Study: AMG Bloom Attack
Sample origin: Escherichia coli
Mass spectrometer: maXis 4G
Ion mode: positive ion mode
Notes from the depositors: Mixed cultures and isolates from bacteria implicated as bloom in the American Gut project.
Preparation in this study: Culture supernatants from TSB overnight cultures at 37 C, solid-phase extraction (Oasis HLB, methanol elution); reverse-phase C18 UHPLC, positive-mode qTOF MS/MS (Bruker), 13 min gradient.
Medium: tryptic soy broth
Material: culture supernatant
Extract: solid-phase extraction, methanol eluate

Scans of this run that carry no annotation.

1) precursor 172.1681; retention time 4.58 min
BEGIN PEAKS
	pk 83.0765 66
	pk 84.9564 106
	pk 97.9933 53
	pk 98.0956 90
	pk 122.0190 93
	pk 126.0851 133
	pk 132.0025 58
	pk 137.0297 58
	pk 137.1368 45
	pk 141.0165 56
	pk 143.1144 37
	pk 148.0216 141
	pk 150.0131 117
	pk 153.1097 72
	pk 158.0869 114
	pk 163.0575 48
	pk 172.1703 1000
END PEAKS

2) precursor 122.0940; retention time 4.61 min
BEGIN PEAKS
	pk 88.0213 131
	pk 94.0631 111
	pk 105.0695 1000
	pk 106.0725 45
END PEAKS

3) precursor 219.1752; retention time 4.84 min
BEGIN PEAKS
	pk 76.0344 99
	pk 116.0578 38
	pk 132.0692 47
	pk 133.0959 101
	pk 145.0843 60
	pk 153.9351 44
	pk 158.0699 60
	pk 161.0915 118
	pk 163.1111 107
	pk 172.9907 44
	pk 173.1118 112
	pk 176.9996 74
	pk 195.1146 88
	pk 201.0959 74
	pk 207.0515 77
	pk 211.1651 66
	pk 219.1758 1000
END PEAKS

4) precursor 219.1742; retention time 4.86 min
BEGIN PEAKS
	pk 84.0788 112
	pk 109.0697 146
	pk 110.9732 160
	pk 123.0791 87
	pk 135.9357 83
	pk 147.0809 112
	pk 161.1507 146
	pk 163.1092 136
	pk 167.0159 107
	pk 177.0073 194
	pk 188.0043 83
	pk 201.0846 214
	pk 203.1400 136
	pk 212.9980 102
	pk 219.1746 1000
END PEAKS

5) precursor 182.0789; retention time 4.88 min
BEGIN PEAKS
	pk 117.9257 84
	pk 119.9679 100
	pk 122.0708 80
	pk 123.0885 138
	pk 131.9526 80
	pk 133.9649 116
	pk 135.0852 174
	pk 138.0583 109
	pk 138.0786 90
	pk 146.0902 80
	pk 153.1378 392
	pk 154.1414 93
	pk 155.1185 190
	pk 159.0380 103
	pk 164.0703 161
	pk 164.0890 113
	pk 165.1000 164
	pk 182.0780 1000
END PEAKS

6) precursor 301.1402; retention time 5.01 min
BEGIN PEAKS
	pk 84.0433 71
	pk 138.0555 74
	pk 173.1300 95
	pk 175.1175 74
	pk 181.0731 64
	pk 183.1500 55
	pk 205.1239 64
	pk 206.9928 92
	pk 211.1467 74
	pk 229.0988 77
	pk 231.8617 110
	pk 245.0774 64
	pk 249.1418 71
	pk 268.0462 64
	pk 276.2397 95
	pk 276.8840 55
	pk 281.1933 80
	pk 301.1427 1000
END PEAKS

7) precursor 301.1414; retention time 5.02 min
BEGIN PEAKS
	pk 90.9757 671
	pk 129.1021 343
	pk 179.1750 274
	pk 185.0453 329
	pk 188.0695 1000
	pk 197.1312 425
	pk 200.0224 466
	pk 227.0125 274
	pk 242.1781 480
	pk 245.0722 507
	pk 251.1418 274
	pk 259.2351 356
	pk 262.1887 356
	pk 276.1448 384
	pk 282.1523 507
	pk 285.0664 301
	pk 299.0836 288
	pk 299.1959 384
END PEAKS

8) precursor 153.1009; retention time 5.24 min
BEGIN PEAKS
	pk 82.0125 72
	pk 98.0447 41
	pk 109.0698 72
	pk 110.0584 56
	pk 123.0859 155
	pk 124.0568 51
	pk 134.0599 51
	pk 135.0314 36
	pk 135.0875 225
	pk 137.0571 53
	pk 153.1016 1000
END PEAKS

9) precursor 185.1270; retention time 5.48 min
BEGIN PEAKS
	pk 86.0980 150
	pk 92.9040 77
	pk 98.9820 126
	pk 101.0713 130
	pk 116.9650 130
	pk 130.9496 89
	pk 140.1051 118
	pk 141.0039 89
	pk 143.9584 89
	pk 152.0679 106
	pk 155.1199 73
	pk 157.1305 85
	pk 163.9651 98
	pk 165.1422 94
	pk 166.9830 94
	pk 178.9889 69
	pk 180.9982 73
	pk 185.1249 1000
END PEAKS

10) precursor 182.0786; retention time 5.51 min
BEGIN PEAKS
	pk 79.0531 81
	pk 86.0949 77
	pk 97.0660 93
	pk 105.9399 96
	pk 111.0926 84
	pk 114.9709 74
	pk 121.0735 84
	pk 136.0781 77
	pk 140.0651 77
	pk 153.1350 146
	pk 154.1037 108
	pk 155.0505 111
	pk 156.0667 68
	pk 158.0470 108
	pk 164.0703 65
	pk 169.0590 115
	pk 172.0288 84
	pk 182.0798 1000
END PEAKS

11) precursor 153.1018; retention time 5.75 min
BEGIN PEAKS
	pk 110.0617 134
	pk 123.0929 156
	pk 124.0585 61
	pk 135.0629 88
	pk 135.0887 126
	pk 138.0403 111
	pk 138.0693 76
	pk 153.1035 1000
END PEAKS

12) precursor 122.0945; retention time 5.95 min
BEGIN PEAKS
	pk 79.0543 57
	pk 105.0693 1000
END PEAKS

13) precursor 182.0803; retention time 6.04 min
BEGIN PEAKS
	pk 85.0781 135
	pk 97.9691 88
	pk 105.0241 67
	pk 116.0702 67
	pk 123.0889 56
	pk 125.0651 94
	pk 133.0431 76
	pk 138.0643 70
	pk 141.0816 126
	pk 142.0618 67
	pk 153.1395 340
	pk 155.1155 302
	pk 161.0977 85
	pk 163.0865 88
	pk 163.9803 97
	pk 164.0713 132
	pk 169.9978 67
	pk 182.0815 1000
END PEAKS

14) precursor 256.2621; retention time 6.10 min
BEGIN PEAKS
	pk 81.0678 49
	pk 85.0593 49
	pk 87.0352 60
	pk 88.0750 58
	pk 97.1008 51
	pk 98.0598 66
	pk 100.0739 45
	pk 103.0545 47
	pk 121.1017 70
	pk 160.9873 45
	pk 189.0620 43
	pk 197.0321 53
	pk 219.2012 45
	pk 223.7956 55
	pk 233.8966 68
	pk 236.9411 47
	pk 251.9153 47
	pk 256.2643 1000
END PEAKS

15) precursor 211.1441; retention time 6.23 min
BEGIN PEAKS
	pk 86.0944 234
	pk 98.0564 81
	pk 114.0891 47
	pk 115.0897 29
	pk 126.0526 28
	pk 127.0779 28
	pk 128.0687 28
	pk 138.1252 153
	pk 150.0654 26
	pk 153.0545 28
	pk 154.0557 67
	pk 154.0755 69
	pk 155.1287 28
	pk 155.1528 39
	pk 158.0300 25
	pk 168.9824 47
	pk 183.1504 41
	pk 211.1447 1000
END PEAKS

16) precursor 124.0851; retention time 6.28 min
BEGIN PEAKS
	pk 79.0510 125
	pk 84.9569 130
	pk 107.0590 125
	pk 124.0850 1000
END PEAKS

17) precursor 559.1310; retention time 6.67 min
BEGIN PEAKS
	pk 188.9615 17
	pk 224.0615 19
	pk 225.0416 47
	pk 227.0517 27
	pk 268.9952 22
	pk 295.0502 24
	pk 299.0620 43
	pk 300.0677 19
	pk 301.0588 26
	pk 357.0739 30
	pk 358.0649 24
	pk 361.9886 19
	pk 372.1011 21
	pk 373.0976 50
	pk 374.1001 21
	pk 455.2507 18
	pk 466.0587 21
	pk 559.1320 1000
END PEAKS

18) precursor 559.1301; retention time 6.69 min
BEGIN PEAKS
	pk 91.0586 18
	pk 101.0738 18
	pk 224.0666 37
	pk 225.0572 35
	pk 226.0436 26
	pk 227.0360 22
	pk 229.1174 19
	pk 285.0395 17
	pk 299.0766 18
	pk 300.0707 20
	pk 301.0633 18
	pk 301.2204 23
	pk 355.0597 20
	pk 357.0682 28
	pk 372.0998 19
	pk 373.0800 20
	pk 373.1075 34
	pk 559.1315 1000
END PEAKS

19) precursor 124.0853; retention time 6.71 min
BEGIN PEAKS
	pk 83.0599 97
	pk 115.9671 72
	pk 116.9710 155
	pk 124.0853 1000
END PEAKS

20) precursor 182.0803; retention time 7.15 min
BEGIN PEAKS
	pk 117.9445 51
	pk 123.0970 109
	pk 137.1084 137
	pk 138.0549 78
	pk 138.1142 102
	pk 140.0666 117
	pk 141.9802 90
	pk 147.0866 113
	pk 153.1345 180
	pk 155.1183 66
	pk 164.0751 156
	pk 182.0815 1000
END PEAKS

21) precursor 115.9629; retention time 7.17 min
BEGIN PEAKS
	pk 74.9367 661
	pk 92.9452 138
	pk 115.9622 1000
END PEAKS

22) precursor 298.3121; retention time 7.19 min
BEGIN PEAKS
	pk 85.0994 56
	pk 96.0876 54
	pk 132.1269 63
	pk 144.1409 76
	pk 180.0624 61
	pk 186.1829 47
	pk 251.9060 49
	pk 256.2649 49
	pk 257.2578 103
	pk 258.2515 49
	pk 258.8799 43
	pk 292.9531 40
	pk 298.3106 1000
END PEAKS

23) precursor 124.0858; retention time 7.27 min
BEGIN PEAKS
	pk 102.9374 59
	pk 115.9626 80
	pk 116.9706 122
	pk 124.0859 1000
END PEAKS

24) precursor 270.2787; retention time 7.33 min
BEGIN PEAKS
	pk 83.0186 63
	pk 85.1005 41
	pk 147.0826 29
	pk 158.1868 63
	pk 183.1506 41
	pk 211.1340 65
	pk 224.8991 41
	pk 224.9342 41
	pk 255.2566 38
	pk 270.2798 1000
END PEAKS

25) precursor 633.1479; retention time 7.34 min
BEGIN PEAKS
	pk 191.0013 22
	pk 208.0289 26
	pk 225.0398 27
	pk 226.0433 38
	pk 226.0639 23
	pk 227.0324 24
	pk 228.0303 30
	pk 281.0612 22
	pk 285.0137 26
	pk 287.0033 22
	pk 299.0723 38
	pk 300.0638 31
	pk 301.0607 41
	pk 371.1044 26
	pk 372.1075 49
	pk 373.1009 91
	pk 431.0892 22
	pk 633.1498 1000
END PEAKS

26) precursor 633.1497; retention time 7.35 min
BEGIN PEAKS
	pk 167.0585 50
	pk 189.0844 28
	pk 223.0674 64
	pk 225.0471 71
	pk 226.0468 50
	pk 245.0532 27
	pk 285.0096 52
	pk 285.0362 48
	pk 286.0043 33
	pk 299.0545 60
	pk 301.0572 26
	pk 355.0728 33
	pk 356.0726 32
	pk 357.0677 54
	pk 369.1021 27
	pk 373.0977 70
	pk 463.2180 28
	pk 633.1497 1000
END PEAKS

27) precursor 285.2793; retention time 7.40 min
BEGIN PEAKS
	pk 83.0848 166
	pk 85.0900 185
	pk 97.0646 161
	pk 103.0777 123
	pk 109.1026 118
	pk 111.0709 114
	pk 111.1142 133
	pk 116.0825 142
	pk 117.0912 133
	pk 153.1255 118
	pk 187.1367 152
	pk 228.8915 142
	pk 233.8987 128
	pk 239.1080 137
	pk 245.1205 171
	pk 263.8916 142
	pk 283.2718 128
	pk 285.2789 1000
END PEAKS

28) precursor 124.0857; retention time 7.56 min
BEGIN PEAKS
	pk 106.0293 71
	pk 124.0842 1000
END PEAKS

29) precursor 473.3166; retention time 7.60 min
BEGIN PEAKS
	pk 115.0552 34
	pk 147.1150 93
	pk 148.1212 34
	pk 155.0313 36
	pk 173.0376 58
	pk 192.0844 34
	pk 229.1473 34
	pk 249.0658 502
	pk 250.0682 185
	pk 305.1287 422
	pk 306.1397 116
	pk 361.1919 637
	pk 362.1981 150
	pk 395.7973 38
	pk 417.2549 1000
	pk 418.2560 278
	pk 456.1740 41
	pk 473.3187 365
END PEAKS

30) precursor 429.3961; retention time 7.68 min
BEGIN PEAKS
	pk 82.9449 84
	pk 99.1185 48
	pk 109.1000 1000
	pk 110.1014 181
	pk 116.9475 68
	pk 127.1070 88
	pk 193.1891 44
	pk 209.1302 52
	pk 289.1785 42
	pk 319.2995 44
	pk 331.8116 48
	pk 359.8370 54
	pk 363.8184 46
	pk 365.0774 48
	pk 387.1754 52
	pk 393.3581 104
	pk 400.6981 86
	pk 427.2926 64
END PEAKS

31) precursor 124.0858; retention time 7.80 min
BEGIN PEAKS
	pk 79.0547 67
	pk 107.0544 33
	pk 124.0875 1000
END PEAKS

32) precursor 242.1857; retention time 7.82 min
BEGIN PEAKS
	pk 82.0617 109
	pk 99.0432 129
	pk 113.1078 129
	pk 114.1098 124
	pk 120.0788 195
	pk 129.1030 100
	pk 143.0482 129
	pk 150.0908 119
	pk 154.0623 176
	pk 172.1143 119
	pk 181.1085 119
	pk 186.1286 138
	pk 197.1643 257
	pk 225.1129 167
	pk 225.1611 257
	pk 226.1775 114
	pk 227.1842 167
	pk 242.1875 1000
END PEAKS

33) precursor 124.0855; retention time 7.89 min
BEGIN PEAKS
	pk 84.0449 77
	pk 116.9696 71
	pk 124.0861 1000
END PEAKS

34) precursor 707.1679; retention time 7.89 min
BEGIN PEAKS
	pk 162.9012 35
	pk 224.0684 56
	pk 225.0416 89
	pk 226.0428 44
	pk 227.0423 50
	pk 268.9921 47
	pk 285.0079 78
	pk 285.9944 42
	pk 287.0067 52
	pk 299.0652 61
	pk 300.0544 43
	pk 301.0627 71
	pk 361.0205 49
	pk 371.1041 66
	pk 372.1058 36
	pk 373.0966 68
	pk 431.0782 67
	pk 707.1667 1000
END PEAKS

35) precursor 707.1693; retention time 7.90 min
BEGIN PEAKS
	pk 167.0581 29
	pk 223.0646 35
	pk 224.0675 31
	pk 225.0390 59
	pk 297.0804 34
	pk 299.0623 43
	pk 300.0614 35
	pk 301.0649 34
	pk 355.0677 39
	pk 356.0750 66
	pk 357.0705 41
	pk 371.1017 38
	pk 372.1046 51
	pk 373.0918 50
	pk 431.0894 43
	pk 446.1181 39
	pk 447.1165 29
	pk 707.1677 1000
END PEAKS

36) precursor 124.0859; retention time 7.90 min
BEGIN PEAKS
	pk 84.0661 96
	pk 124.0857 1000
END PEAKS

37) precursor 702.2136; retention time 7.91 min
BEGIN PEAKS
	pk 167.0549 288
	pk 223.0667 355
	pk 225.0415 712
	pk 227.0185 145
	pk 285.0110 374
	pk 297.0824 371
	pk 299.0613 489
	pk 300.0658 363
	pk 355.0685 411
	pk 356.0625 153
	pk 359.0329 194
	pk 371.1004 1000
	pk 372.1022 390
	pk 373.1005 167
	pk 429.0879 473
	pk 431.0900 148
	pk 445.1260 325
	pk 446.1331 290
END PEAKS

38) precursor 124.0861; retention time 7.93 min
BEGIN PEAKS
	pk 81.0704 52
	pk 83.0579 139
	pk 115.9713 75
	pk 124.0842 1000
END PEAKS

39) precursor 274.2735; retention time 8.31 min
BEGIN PEAKS
	pk 128.1043 50
	pk 147.0444 50
	pk 175.1027 40
	pk 234.9857 67
	pk 255.2501 55
	pk 256.2666 75
	pk 257.1732 32
	pk 274.2744 1000
END PEAKS

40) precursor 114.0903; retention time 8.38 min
BEGIN PEAKS
	pk 100.0042 175
	pk 109.0123 90
	pk 114.0908 1000
END PEAKS

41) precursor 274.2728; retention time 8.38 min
BEGIN PEAKS
	pk 81.0339 105
	pk 88.0712 55
	pk 274.2746 1000
END PEAKS

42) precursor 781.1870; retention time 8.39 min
BEGIN PEAKS
	pk 167.0547 58
	pk 223.0642 89
	pk 225.0394 128
	pk 285.0119 51
	pk 299.0632 182
	pk 300.0633 53
	pk 301.0580 71
	pk 355.0657 79
	pk 356.0722 56
	pk 357.0705 78
	pk 371.1015 186
	pk 372.0995 146
	pk 373.1001 172
	pk 430.0851 68
	pk 431.0910 67
	pk 445.1159 50
	pk 447.1190 63
	pk 781.1886 1000
END PEAKS

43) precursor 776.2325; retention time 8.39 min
BEGIN PEAKS
	pk 167.0525 189
	pk 223.0620 313
	pk 225.0426 579
	pk 266.9969 292
	pk 281.0506 227
	pk 285.0096 641
	pk 297.0806 224
	pk 299.0611 904
	pk 300.0623 232
	pk 355.0692 543
	pk 356.0717 205
	pk 359.0295 426
	pk 371.0996 1000
	pk 372.0998 412
	pk 429.0865 320
	pk 430.0920 222
	pk 445.1208 359
	pk 446.1237 193
END PEAKS

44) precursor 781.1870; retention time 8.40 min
BEGIN PEAKS
	pk 224.0638 100
	pk 225.0371 252
	pk 268.0020 90
	pk 281.0530 70
	pk 285.0088 99
	pk 299.0585 209
	pk 300.0549 92
	pk 333.1484 85
	pk 355.0689 106
	pk 356.0680 176
	pk 357.0667 113
	pk 371.1053 213
	pk 373.1014 174
	pk 374.1060 102
	pk 429.0923 70
	pk 504.1143 93
	pk 506.1184 76
	pk 781.1891 1000
END PEAKS

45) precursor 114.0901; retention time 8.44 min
BEGIN PEAKS
	pk 74.9377 180
	pk 79.0513 42
	pk 89.9985 108
	pk 96.0821 72
	pk 114.0907 1000
END PEAKS

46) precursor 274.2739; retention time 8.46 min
BEGIN PEAKS
	pk 88.0740 84
	pk 102.0940 68
	pk 121.0785 91
	pk 133.9460 71
	pk 139.1161 123
	pk 171.0639 58
	pk 256.2617 120
	pk 258.8951 42
	pk 259.1053 74
	pk 274.2744 1000
END PEAKS

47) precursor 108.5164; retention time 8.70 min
BEGIN PEAKS
	pk 76.9319 317
	pk 87.0012 1000
	pk 107.0043 659
END PEAKS

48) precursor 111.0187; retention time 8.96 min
BEGIN PEAKS
	pk 83.9955 82
	pk 88.0034 489
	pk 97.0079 1000
	pk 98.0058 327
	pk 100.1349 96
	pk 101.0092 77
	pk 106.0122 561
	pk 107.0131 69
	pk 108.0145 126
	pk 109.0168 96
END PEAKS

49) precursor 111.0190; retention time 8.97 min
BEGIN PEAKS
	pk 75.9451 100
	pk 88.0036 1000
	pk 88.9996 327
	pk 97.0076 984
	pk 98.0062 554
	pk 106.0133 469
	pk 109.0184 358
	pk 111.0210 127
END PEAKS

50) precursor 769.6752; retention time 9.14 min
BEGIN PEAKS
	pk 164.9839 193
	pk 178.9994 275
	pk 180.9815 78
	pk 182.9883 105
	pk 194.9997 268
	pk 196.9755 127
	pk 197.0072 336
	pk 198.9893 116
	pk 210.9893 182
	pk 213.0054 408
	pk 214.0042 92
	pk 214.9807 149
	pk 215.9869 63
	pk 229.0018 297
	pk 231.0110 93
	pk 232.9956 93
	pk 247.0103 134
	pk 769.6751 1000
END PEAKS

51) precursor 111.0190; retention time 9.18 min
BEGIN PEAKS
	pk 79.0022 91
	pk 79.9963 75
	pk 88.0004 143
	pk 89.0026 130
	pk 97.0081 838
	pk 98.0061 123
	pk 106.0145 1000
	pk 107.0107 81
	pk 109.0159 62
END PEAKS

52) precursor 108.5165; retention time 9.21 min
BEGIN PEAKS
	pk 97.0075 1000
END PEAKS

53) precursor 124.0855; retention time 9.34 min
BEGIN PEAKS
	pk 80.0481 11
	pk 83.0595 17
	pk 84.0477 17
	pk 107.0586 15
	pk 124.0860 1000
END PEAKS

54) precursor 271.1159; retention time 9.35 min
BEGIN PEAKS
	pk 84.0754 206
	pk 85.0915 214
	pk 90.9714 168
	pk 128.0783 115
	pk 166.0837 191
	pk 183.1469 305
	pk 184.1151 206
	pk 187.0931 137
	pk 211.1459 344
	pk 230.1341 267
	pk 251.9171 122
	pk 254.2498 130
	pk 256.1304 115
	pk 269.1880 153
	pk 271.1144 1000
END PEAKS

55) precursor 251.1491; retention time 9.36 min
BEGIN PEAKS
	pk 82.0505 82
	pk 110.0659 148
	pk 138.0670 76
	pk 163.0879 79
	pk 166.0524 104
	pk 167.1132 79
	pk 178.1343 170
	pk 184.9793 63
	pk 193.1563 57
	pk 206.1282 53
	pk 212.2284 38
	pk 223.1576 113
	pk 229.1521 91
	pk 234.1103 76
	pk 249.1165 47
	pk 251.1517 1000
END PEAKS

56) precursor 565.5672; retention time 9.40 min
BEGIN PEAKS
	pk 109.0999 29
	pk 126.9639 26
	pk 200.1551 31
	pk 213.0822 29
	pk 281.2929 185
	pk 282.1714 29
	pk 282.2294 34
	pk 282.2791 788
	pk 283.2805 191
	pk 299.3024 236
	pk 300.3094 105
	pk 309.2829 46
	pk 309.3259 292
	pk 310.3113 1000
	pk 311.3089 99
	pk 327.3385 465
	pk 328.3322 85
	pk 565.5667 790
END PEAKS

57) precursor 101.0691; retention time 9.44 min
BEGIN PEAKS
	pk 88.5034 51
	pk 101.0690 1000
END PEAKS

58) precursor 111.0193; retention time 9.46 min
BEGIN PEAKS
	pk 88.0041 338
	pk 89.0015 74
	pk 96.0078 80
	pk 97.0088 628
	pk 98.0029 68
	pk 106.0132 1000
	pk 107.0141 85
END PEAKS

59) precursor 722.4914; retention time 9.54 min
BEGIN PEAKS
	pk 251.0460 107
	pk 307.1091 46
	pk 327.0772 216
	pk 328.0823 52
	pk 383.1349 163
	pk 439.2007 260
	pk 440.2045 89
	pk 495.2669 577
	pk 496.2684 126
	pk 551.3314 180
	pk 552.3243 71
	pk 607.3952 235
	pk 608.4009 51
	pk 663.4534 1000
	pk 664.4553 515
	pk 665.4585 59
	pk 685.4372 655
	pk 686.4338 139
END PEAKS

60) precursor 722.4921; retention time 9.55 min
BEGIN PEAKS
	pk 251.0404 100
	pk 327.0784 333
	pk 327.2209 96
	pk 328.0806 105
	pk 363.1736 96
	pk 380.1678 74
	pk 439.2036 348
	pk 440.2157 211
	pk 495.2609 387
	pk 496.2686 262
	pk 607.3879 152
	pk 608.4033 137
	pk 663.4541 1000
	pk 664.4535 434
	pk 665.4578 120
	pk 685.4362 841
	pk 686.3843 83
	pk 686.4447 262
END PEAKS

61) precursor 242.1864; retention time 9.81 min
BEGIN PEAKS
	pk 84.0782 225
	pk 86.0919 69
	pk 111.0755 83
	pk 127.1232 119
	pk 128.1069 115
	pk 129.0997 106
	pk 132.9653 50
	pk 136.0689 119
	pk 141.1001 161
	pk 152.1345 115
	pk 164.0825 87
	pk 169.0983 115
	pk 172.9851 87
	pk 213.1232 106
	pk 225.1571 697
	pk 225.2188 124
	pk 226.1597 78
	pk 242.1878 1000
END PEAKS

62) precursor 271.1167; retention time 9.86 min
BEGIN PEAKS
	pk 106.0853 112
	pk 114.0350 80
	pk 131.0564 94
	pk 148.0886 94
	pk 158.1142 98
	pk 175.0873 134
	pk 183.1439 116
	pk 196.1454 85
	pk 233.0864 54
	pk 269.2701 232
	pk 271.1135 1000
END PEAKS

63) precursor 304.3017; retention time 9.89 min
BEGIN PEAKS
	pk 91.0514 165
	pk 169.0643 37
	pk 190.0478 68
	pk 212.2382 44
	pk 213.2523 51
	pk 246.1136 46
	pk 247.2381 77
	pk 263.1148 53
	pk 284.2903 42
	pk 302.3077 220
	pk 304.3006 1000
END PEAKS

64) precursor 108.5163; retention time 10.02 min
BEGIN PEAKS
	pk 74.9353 32
	pk 77.9972 47
	pk 79.0008 56
	pk 87.0026 400
	pk 88.0034 195
	pk 89.0000 86
	pk 91.0097 58
	pk 95.0282 49
	pk 96.0090 383
	pk 96.0624 45
	pk 96.0910 84
	pk 97.0078 1000
	pk 98.0110 370
	pk 98.9483 30
	pk 100.0115 98
	pk 105.0017 34
	pk 106.0126 396
	pk 107.0135 146
END PEAKS

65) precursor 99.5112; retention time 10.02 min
BEGIN PEAKS
	pk 74.9347 48
	pk 78.9969 77
	pk 87.0031 25
	pk 88.0028 374
	pk 89.0005 125
	pk 96.0076 28
	pk 97.0077 1000
	pk 97.0284 28
	pk 98.0063 204
END PEAKS

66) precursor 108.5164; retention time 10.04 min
BEGIN PEAKS
	pk 77.9994 51
	pk 82.9975 20
	pk 86.0063 66
	pk 87.0024 1000
	pk 88.0038 49
	pk 95.0105 124
	pk 95.0300 46
	pk 96.0081 910
	pk 97.0090 101
	pk 98.0130 105
	pk 100.0126 24
	pk 105.0139 82
	pk 106.0121 83
	pk 107.0131 26
END PEAKS

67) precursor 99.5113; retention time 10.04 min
BEGIN PEAKS
	pk 74.9340 28
	pk 78.9975 75
	pk 87.0027 212
	pk 88.0029 413
	pk 89.0012 115
	pk 90.9461 38
	pk 96.0083 160
	pk 97.0083 1000
	pk 98.0061 279
END PEAKS

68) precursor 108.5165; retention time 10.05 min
BEGIN PEAKS
	pk 77.9984 76
	pk 86.0068 45
	pk 87.0032 1000
	pk 88.0053 21
	pk 95.0121 71
	pk 96.0084 845
	pk 97.0094 41
	pk 98.0104 34
	pk 105.0125 92
	pk 106.0163 21
END PEAKS

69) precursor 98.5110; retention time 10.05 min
BEGIN PEAKS
	pk 77.9989 61
	pk 78.9981 27
	pk 83.9977 34
	pk 86.0030 43
	pk 87.0028 1000
	pk 87.0859 26
	pk 88.0027 167
	pk 88.0221 24
	pk 88.9538 25
	pk 88.9796 34
	pk 89.0026 29
	pk 89.9381 34
	pk 90.9487 47
	pk 94.0058 30
	pk 95.0163 48
	pk 96.0081 905
	pk 97.0085 480
END PEAKS

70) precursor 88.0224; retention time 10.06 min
BEGIN PEAKS
	pk 77.9981 892
	pk 82.9942 93
	pk 86.0054 1000
END PEAKS

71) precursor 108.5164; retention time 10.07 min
BEGIN PEAKS
	pk 77.9971 96
	pk 86.0048 73
	pk 87.0028 1000
	pk 95.0111 68
	pk 96.0081 849
	pk 99.9469 31
	pk 105.0129 99
END PEAKS

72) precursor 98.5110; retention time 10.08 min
BEGIN PEAKS
	pk 77.9969 83
	pk 86.0053 48
	pk 87.0029 1000
	pk 88.0036 24
	pk 90.9473 30
	pk 95.0104 25
	pk 96.0079 866
	pk 97.0094 91
END PEAKS

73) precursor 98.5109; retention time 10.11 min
BEGIN PEAKS
	pk 77.9978 104
	pk 86.0042 37
	pk 87.0028 1000
	pk 88.0042 24
	pk 90.9454 34
	pk 95.0109 30
	pk 96.0081 926
	pk 97.0082 29
END PEAKS

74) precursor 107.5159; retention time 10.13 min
BEGIN PEAKS
	pk 76.9991 90
	pk 81.9995 102
	pk 84.0135 104
	pk 86.0051 1000
	pk 87.0006 176
	pk 88.9033 33
	pk 88.9334 75
	pk 88.9494 48
	pk 90.9464 29
	pk 92.9467 24
	pk 93.0187 282
	pk 94.9009 29
	pk 95.0102 694
	pk 96.0067 172
	pk 97.9518 60
	pk 98.0184 50
	pk 101.9461 21
	pk 104.0136 89
END PEAKS
